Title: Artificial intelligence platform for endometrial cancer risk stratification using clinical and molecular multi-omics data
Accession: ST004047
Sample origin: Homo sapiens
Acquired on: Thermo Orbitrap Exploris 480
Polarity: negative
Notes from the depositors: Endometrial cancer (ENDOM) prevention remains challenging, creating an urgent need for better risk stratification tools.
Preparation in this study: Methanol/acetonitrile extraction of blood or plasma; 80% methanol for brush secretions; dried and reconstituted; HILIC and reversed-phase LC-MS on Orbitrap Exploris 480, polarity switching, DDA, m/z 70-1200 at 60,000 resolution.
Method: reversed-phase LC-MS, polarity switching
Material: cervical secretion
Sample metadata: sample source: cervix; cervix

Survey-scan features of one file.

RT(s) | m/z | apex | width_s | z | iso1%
602 | 557.457 | 2.9e6 | 7 | 1 | 39
603 | 770.570 | 4.9e6 | 11 | 1 | 45
604 | 849.587 | 3.0e6 | 13 | 1 | 26
606 | 98.939 | 4.9e6 | 7 | - | -
606 | 102.932 | 3.0e6 | 11 | - | -
607 | 83.025 | 1.9e7 | 15 | - | -
607 | 115.077 | 4.5e6 | 5 | - | -
608 | 337.311 | 2.0e7 | 3 | 1 | 23
609 | 99.926 | 6.0e6 | 6 | 1 | 10
610 | 311.295 | 5.5e7 | 3 | 1 | 23
610 | 885.549 | 2.1e7 | 7 | 1 | 52
610 | 873.596 | 3.4e6 | 14 | 1 | 51
613 | 102.932 | 3.3e6 | 8 | - | -
613 | 115.921 | 4.5e7 | 15 | - | -
613 | 116.928 | 2.2e7 | 9 | - | -
613 | 101.934 | 1.1e7 | 9 | - | -
613 | 99.926 | 6.6e6 | 22 | - | -
613 | 116.921 | 5.3e6 | 6 | - | -
613 | 96.960 | 3.3e6 | 11 | - | -
614 | 465.304 | 2.3e8 | 9 | 1 | 29
620 | 817.499 | 3.4e6 | 5 | 1 | 49
621 | 762.507 | 5.0e6 | 3 | 1 | 45
622 | 100.933 | 9.5e7 | 2 | - | -
622 | 788.545 | 8.1e6 | 14 | 1 | 49
624 | 115.921 | 4.5e7 | 5 | - | -
624 | 437.309 | 4.9e6 | 7 | 1 | 31
624 | 843.551 | 4.6e6 | 7 | 1 | 47
624 | 861.549 | 4.4e6 | 8 | 1 | 50
625 | 116.928 | 2.2e7 | 9 | - | -
625 | 116.921 | 5.6e6 | 8 | - | -
625 | 102.932 | 2.9e6 | 10 | - | -
626 | 867.550 | 5.2e6 | 7 | 1 | 52
627 | 720.497 | 4.9e6 | 3 | 1 | 40
628 | 115.076 | 3.9e6 | 7 | - | -
628 | 96.960 | 3.2e6 | 11 | - | -
629 | 116.921 | 5.3e6 | 9 | - | -
630 | 923.605 | 2.1e7 | 4 | 1 | 52
630 | 134.895 | 4.3e6 | 6 | - | -
631 | 860.609 | 1.2e7 | 4 | 1 | 51
631 | 101.934 | 1.1e7 | 7 | - | -
631 | 896.586 | 4.5e6 | 4 | 1 | 55
631 | 98.939 | 5.2e6 | 29 | - | -
632 | 365.342 | 6.1e6 | 3 | 1 | 27
632 | 772.528 | 3.7e6 | 4 | 1 | 51
633 | 139.007 | 1.8e7 | 14 | - | -
633 | 100.933 | 9.7e7 | 11 | 1 | 0
633 | 115.921 | 4.4e7 | 7 | - | -
633 | 746.512 | 1.9e7 | 5 | 1 | 50
633 | 115.076 | 4.9e6 | 9 | - | -
634 | 769.501 | 4.2e6 | 6 | 1 | 45
635 | 134.895 | 5.0e6 | 3 | - | -
635 | 100.933 | 9.1e7 | 13 | 1 | 0
636 | 83.025 | 1.9e7 | 17 | - | -
636 | 339.326 | 1.4e7 | 4 | 1 | 27
636 | 101.934 | 1.1e7 | 13 | - | -
637 | 869.565 | 3.7e6 | 7 | 1 | 49
637 | 102.932 | 2.8e6 | 3 | - | -
639 | 843.549 | 1.2e7 | 7 | 1 | 50
639 | 840.575 | 5.2e6 | 7 | 1 | 48
639 | 766.538 | 3.1e6 | 8 | 1 | 47
641 | 116.921 | 5.1e6 | 13 | - | -
641 | 83.025 | 2.0e7 | 9 | - | -
641 | 115.076 | 6.0e6 | 12 | 1 | 7
641 | 881.517 | 3.4e6 | 5 | 1 | 55
643 | 117.929 | 3.3e6 | 57 | - | -
643 | 740.523 | 3.0e6 | 5 | 1 | 50
643 | 116.928 | 2.7e7 | 20 | - | -
644 | 99.926 | 6.2e6 | 7 | - | -
645 | 134.895 | 1.0e7 | 10 | - | -
645 | 161.914 | 8.9e6 | 9 | - | -
645 | 522.284 | 3.8e6 | 9 | 1 | 29
645 | 136.892 | 3.3e6 | 9 | - | -
646 | 379.050 | 1.4e7 | 3 | 2 | 26
646 | 146.966 | 1.4e7 | 5 | - | -
646 | 343.995 | 9.8e6 | 5 | 1 | 13
646 | 224.062 | 7.1e6 | 3 | 2 | 18
646 | 230.062 | 6.4e6 | 3 | 2 | 24
646 | 238.077 | 4.9e6 | 3 | 2 | 26
646 | 200.859 | 3.5e6 | 7 | - | -
646 | 252.364 | 4.6e6 | 3 | - | -
647 | 96.960 | 2.3e7 | 3 | - | -
647 | 248.080 | 5.5e6 | 3 | 2 | 27
647 | 579.027 | 3.9e6 | 3 | 1 | 16
647 | 402.995 | 3.9e6 | 4 | 1 | 11
648 | 141.017 | 7.6e6 | 2 | - | -
648 | 426.022 | 5.9e6 | 5 | 1 | 12
648 | 505.988 | 4.8e6 | 5 | 1 | 12
650 | 127.001 | 6.9e6 | 12 | 1 | 4
650 | 200.945 | 4.1e6 | 6 | - | -
659 | 201.025 | 2.2e7 | 13 | 1 | 12
660 | 202.987 | 5.8e6 | 12 | 1 | 5
661 | 217.003 | 8.9e7 | 22 | 1 | 6
661 | 374.992 | 4.8e6 | 15 | 1 | 12
662 | 234.976 | 5.4e6 | 12 | 1 | 5
665 | 74.025 | 3.1e6 | 49 | 1 | 4
702 | 89.024 | 3.1e6 | 15 | - | -
713 | 89.024 | 3.2e6 | 8 | - | -
